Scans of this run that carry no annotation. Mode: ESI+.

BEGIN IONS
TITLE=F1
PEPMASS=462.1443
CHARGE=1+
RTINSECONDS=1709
90.1208 151
100.1116 999
112.9979 128
115.0784 132
120.9654 194
195.0044 125
229.8528 143
232.9545 130
307.7014 120
321.2321 128
325.8238 130
341.0177 151
341.3018 214
359.0266 501
372.0641 530
413.6969 131
427.0576 131
459.2167 127
END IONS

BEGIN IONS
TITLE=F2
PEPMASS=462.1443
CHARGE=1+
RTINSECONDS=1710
342.0613 35
372.1082 36
399.3842 54
402.0677 23
417.2579 153
430.1318 31
444.4531 176
445.1281 999
446.2902 29
END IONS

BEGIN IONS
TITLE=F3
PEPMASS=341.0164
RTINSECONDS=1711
113.1228 119
137.0479 130
157.0979 76
181.0921 141
209.0084 75
211.1545 150
253.1154 144
254.1803 102
265.1040 135
267.0563 984
269.3174 93
281.1477 754
282.2486 146
283.1869 319
285.1325 257
293.3132 87
295.0721 196
296.1705 155
299.2273 588
301.3018 121
304.2695 134
305.2720 219
306.2584 84
313.3327 83
323.2679 999
324.2672 225
325.0397 208
326.0913 479
END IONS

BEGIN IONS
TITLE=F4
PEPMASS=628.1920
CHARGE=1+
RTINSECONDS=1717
223.0635 275
355.1540 757
371.0548 999
395.3646 104
415.2299 230
433.2182 157
435.3153 137
445.0664 371
453.3808 313
505.2981 171
522.9873 157
530.4204 239
538.0203 102
543.0401 121
554.3008 143
557.5970 146
565.3409 476
568.3892 361
570.3193 179
571.3351 132
572.4304 159
580.2220 116
583.5483 339
593.2396 488
597.6110 155
609.6703 219
610.4977 985
611.3970 699
END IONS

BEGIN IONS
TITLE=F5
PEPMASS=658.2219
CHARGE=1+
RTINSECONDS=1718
207.1151 125
223.1055 299
224.0673 76
225.1129 128
355.1620 208
356.2523 188
357.0914 369
371.1489 542
372.0243 482
373.1075 999
391.2430 59
431.1776 101
433.0403 68
445.2108 209
446.1785 141
447.2249 470
459.2993 82
505.1806 77
517.4213 71
559.5468 61
579.2288 73
581.1883 136
595.2100 958
600.4432 79
623.5887 75
639.5213 133
640.4768 188
641.5671 305
END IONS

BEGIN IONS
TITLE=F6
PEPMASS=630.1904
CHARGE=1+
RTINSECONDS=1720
209.2277 182
267.1423 208
309.3022 230
371.1248 385
372.3169 280
373.2104 387
377.3838 508
434.3477 204
447.2113 207
495.2762 268
507.1896 339
531.3231 255
544.9938 254
548.7748 228
549.5339 305
555.4634 347
565.4125 220
566.4894 256
567.5045 377
569.5978 202
570.4750 575
572.4174 190
585.4025 430
594.9345 244
595.5496 210
611.6053 644
612.5205 999
613.5025 988
END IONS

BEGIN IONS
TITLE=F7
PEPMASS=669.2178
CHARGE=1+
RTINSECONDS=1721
351.2924 30
369.2722 113
429.3646 28
457.2812 41
483.4219 32
484.4631 165
495.4618 33
505.1046 50
506.3650 31
533.5570 48
549.6815 82
557.2943 58
563.8610 44
571.5215 405
587.6163 48
588.5059 31
605.9846 63
606.5957 60
609.4359 47
610.5004 98
611.3992 86
613.3339 999
624.4073 58
625.7980 33
626.8958 32
650.3703 32
651.5122 257
652.6199 61
END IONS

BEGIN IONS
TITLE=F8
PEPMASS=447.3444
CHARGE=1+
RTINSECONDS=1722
111.1013 36
117.0096 999
130.0764 32
147.0201 302
147.1165 80
149.0226 233
149.0442 47
165.0302 86
189.0304 170
245.0934 209
255.0762 67
259.0115 217
335.0434 138
343.0154 81
360.0286 41
361.0250 134
361.0943 138
379.3003 44
391.1052 435
417.1570 87
END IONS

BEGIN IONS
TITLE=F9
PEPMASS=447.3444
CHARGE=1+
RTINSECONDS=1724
141.0230 731
148.9964 55
166.9162 36
245.1258 49
258.9092 33
289.0245 999
303.0916 29
307.1085 443
335.1621 46
343.0182 73
359.2638 35
361.0884 33
363.3237 21
387.1519 99
388.2553 33
389.3294 45
391.0419 903
392.0739 22
402.2935 30
411.3107 41
417.2264 62
419.3916 23
429.2393 255
430.1788 105
431.0656 924
447.3501 140
END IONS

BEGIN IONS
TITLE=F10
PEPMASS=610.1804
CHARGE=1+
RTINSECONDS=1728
149.0440 501
167.0544 82
221.0830 579
225.0416 86
239.0934 268
266.9976 158
268.9762 31
281.0496 337
283.2594 24
285.0080 999
299.0600 473
326.9628 39
339.0347 23
344.9744 178
355.0679 916
359.0261 39
400.9825 264
415.0349 69
418.9919 151
END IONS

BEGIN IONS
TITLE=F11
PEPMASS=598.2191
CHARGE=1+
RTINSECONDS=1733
283.1305 21
357.1454 41
371.1167 97
372.1422 101
373.1207 290
505.1573 90
520.0756 89
521.1790 999
END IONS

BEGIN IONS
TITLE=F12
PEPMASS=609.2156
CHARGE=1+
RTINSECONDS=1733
195.0757 114
267.2787 255
268.2540 288
325.1164 93
333.1949 151
386.9958 105
473.1228 173
479.4311 205
491.4401 131
510.4844 123
511.4580 154
517.4903 148
519.0793 99
520.8899 112
533.0994 99
535.4839 271
545.5742 220
546.6246 246
548.5176 202
549.4738 158
551.4325 293
553.3908 104
563.5594 470
564.3621 181
590.6478 999
591.4987 929
592.3976 301
600.9318 99
END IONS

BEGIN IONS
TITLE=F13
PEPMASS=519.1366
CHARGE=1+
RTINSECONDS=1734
147.0648 34
149.0442 654
167.0545 162
221.0832 114
223.0616 61
225.0420 51
239.0937 59
281.0499 758
299.0605 999
326.9646 80
341.0169 105
344.9746 382
355.0691 23
359.0269 146
415.0345 199
END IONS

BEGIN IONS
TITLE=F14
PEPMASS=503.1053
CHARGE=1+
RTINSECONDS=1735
147.0650 71
149.0442 999
167.0545 230
221.0832 189
225.0418 25
239.0935 105
281.0499 601
299.0604 788
326.9637 124
341.0164 115
344.9748 453
359.0270 175
415.0349 392
END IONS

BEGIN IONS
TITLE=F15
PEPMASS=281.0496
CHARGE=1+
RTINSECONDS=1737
95.1192 22
97.0641 26
113.1069 23
123.0510 74
129.1300 79
135.1093 44
138.9521 31
149.1470 63
151.0449 24
152.1199 26
163.1588 37
175.1371 35
193.1324 32
207.0595 56
221.1093 69
225.0913 21
235.2242 61
239.2431 59
240.0115 54
245.0427 120
253.2607 27
262.1843 36
263.1593 999
264.3095 134
264.9683 52
272.2982 48
END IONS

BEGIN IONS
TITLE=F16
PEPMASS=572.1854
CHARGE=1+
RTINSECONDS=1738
373.0952 143
374.0706 65
375.1212 128
521.3549 26
523.0908 999
554.5093 38
555.4260 28
END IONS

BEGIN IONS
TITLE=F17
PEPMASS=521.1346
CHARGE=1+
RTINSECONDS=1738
106.9865 52
149.0443 999
150.0418 93
151.0412 228
167.0546 168
207.1259 66
214.0297 52
221.0813 69
225.0424 101
229.8378 56
242.8831 59
265.0146 76
266.8300 55
281.0505 463
282.0518 240
283.0472 463
299.0604 629
300.0605 279
301.0579 755
344.9751 156
345.9742 81
346.9730 537
348.3615 79
361.0265 104
370.2034 66
392.1688 64
404.1253 56
491.8675 62
END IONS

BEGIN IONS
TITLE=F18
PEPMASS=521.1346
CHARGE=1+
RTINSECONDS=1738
281.0307 199
281.9815 111
283.0003 292
417.0276 21
503.4644 23
505.0855 999
END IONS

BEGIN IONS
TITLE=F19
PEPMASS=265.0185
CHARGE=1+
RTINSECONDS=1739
109.1473 92
121.0795 33
125.1157 27
127.1169 36
131.0734 23
135.0970 42
139.1268 35
147.1411 38
149.0940 101
155.1862 27
175.1634 26
177.2007 87
181.2266 33
187.1044 50
191.0588 31
195.1981 35
201.2152 48
205.2326 106
208.0844 29
221.0150 37
223.1051 290
225.0006 24
229.2197 67
230.2701 28
246.2621 90
247.1782 999
248.2861 132
249.0758 45
END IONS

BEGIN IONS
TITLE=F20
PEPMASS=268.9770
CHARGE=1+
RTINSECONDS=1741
93.1093 101
95.1299 54
107.1017 40
109.0767 60
119.1484 38
141.1424 28
145.1779 33
159.1722 22
161.1487 31
163.1027 60
167.0010 37
173.0913 61
175.1401 62
183.1539 28
187.1030 78
189.1975 38
191.1899 53
199.2053 44
205.1187 60
209.0929 26
211.0089 32
213.1967 151
223.2565 27
225.2579 33
227.1117 66
233.2681 133
251.1598 999
252.2099 35
END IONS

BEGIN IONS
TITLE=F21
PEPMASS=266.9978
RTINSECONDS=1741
193.1549 5
250.9653 18
266.9979 999
END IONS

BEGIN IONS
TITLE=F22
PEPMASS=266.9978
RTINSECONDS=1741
122.9637 135
136.0511 43
136.9668 90
139.0090 48
149.0828 52
151.0483 114
161.1461 81
169.1120 52
171.0205 54
183.1138 98
185.1944 51
191.1186 51
193.0934 83
195.0963 83
197.1960 87
198.0756 51
207.1773 37
209.2516 101
211.1206 181
221.1109 116
223.1041 40
225.2360 49
231.1755 258
239.1882 111
248.2773 155
249.2200 999
250.0168 48
251.0070 50
END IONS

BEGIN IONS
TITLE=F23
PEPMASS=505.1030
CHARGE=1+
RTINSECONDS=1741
147.0653 54
149.0441 999
150.0432 124
151.0407 266
167.0544 212
169.0513 66
221.0837 157
223.0797 58
239.0927 58
241.0922 40
281.0499 302
282.0500 157
283.0470 360
299.0602 391
300.0603 169
301.0573 564
326.9577 38
328.9627 73
343.0153 108
344.9745 157
345.9752 93
346.9727 395
359.0283 54
361.0240 222
400.9792 45
415.0334 58
416.0331 57
417.0327 373
END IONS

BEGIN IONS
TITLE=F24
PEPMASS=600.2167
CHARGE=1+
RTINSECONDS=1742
358.0672 23
372.1238 34
373.1458 226
374.0582 95
375.0255 187
449.2596 29
507.1023 95
521.2629 39
522.3375 146
523.1261 999
537.2838 21
END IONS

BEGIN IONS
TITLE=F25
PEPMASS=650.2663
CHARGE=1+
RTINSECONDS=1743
152.0861 118
371.0540 581
392.3318 129
407.0477 189
447.1232 284
453.4947 161
465.4229 337
477.0962 492
507.1775 168
514.0672 117
519.1348 999
520.0718 149
538.8658 396
547.4126 219
555.0637 610
576.3741 116
586.1200 144
587.3254 618
589.6754 254
590.4259 208
592.5835 239
594.6035 315
605.4122 625
613.6717 218
614.6046 167
631.7003 543
632.5385 390
633.5251 227
END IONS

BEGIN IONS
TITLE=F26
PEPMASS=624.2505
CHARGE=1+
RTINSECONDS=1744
221.0067 180
282.2764 74
295.0639 200
313.1509 79
339.1418 80
341.2190 108
356.1516 108
369.1211 190
437.2636 72
439.4072 528
443.1694 83
459.1497 194
473.2383 120
483.3761 79
516.5111 74
517.4259 77
519.1224 532
535.8795 148
537.2336 78
543.4744 175
561.4608 496
563.3907 132
564.5031 73
566.4390 144
579.5196 319
594.4784 80
606.5196 999
607.3906 510
END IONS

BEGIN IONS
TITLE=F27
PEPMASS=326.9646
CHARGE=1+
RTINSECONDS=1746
98.9841 72
174.9918 12
296.9152 7
311.9392 16
326.9637 999
END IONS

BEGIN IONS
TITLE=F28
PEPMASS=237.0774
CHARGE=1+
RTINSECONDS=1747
116.9678 858
134.9783 105
152.9887 29
195.0354 999
223.0629 23
237.0788 690
END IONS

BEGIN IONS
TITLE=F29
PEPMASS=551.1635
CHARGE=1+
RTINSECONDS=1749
222.0858 71
237.1426 62
239.2126 143
267.1700 104
341.2549 65
357.2236 91
370.1788 130
400.9661 257
401.9956 54
419.1793 101
445.0965 67
453.3130 107
457.2688 56
462.2114 115
463.0438 352
477.1998 82
487.3374 57
488.4177 71
491.3731 170
493.5496 149
502.0411 106
505.3663 206
506.3983 120
515.5597 60
517.2573 68
532.4234 273
533.4924 999
534.5242 253
END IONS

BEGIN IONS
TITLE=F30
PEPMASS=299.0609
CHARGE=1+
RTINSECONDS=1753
128.9923 879
157.8732 708
163.0627 918
245.8607 768
280.2601 828
295.3506 999
END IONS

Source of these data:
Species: Mus musculus
MS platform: LTQ Orbitrap Velos Pro
Sample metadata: material: lung; method: lipidomics LC-MS/MS positive mode, LTQ Orbitrap Velos Pro; time: 2 days
Title: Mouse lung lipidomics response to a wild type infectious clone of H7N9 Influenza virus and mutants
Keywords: omics, lipidomics, H7N9
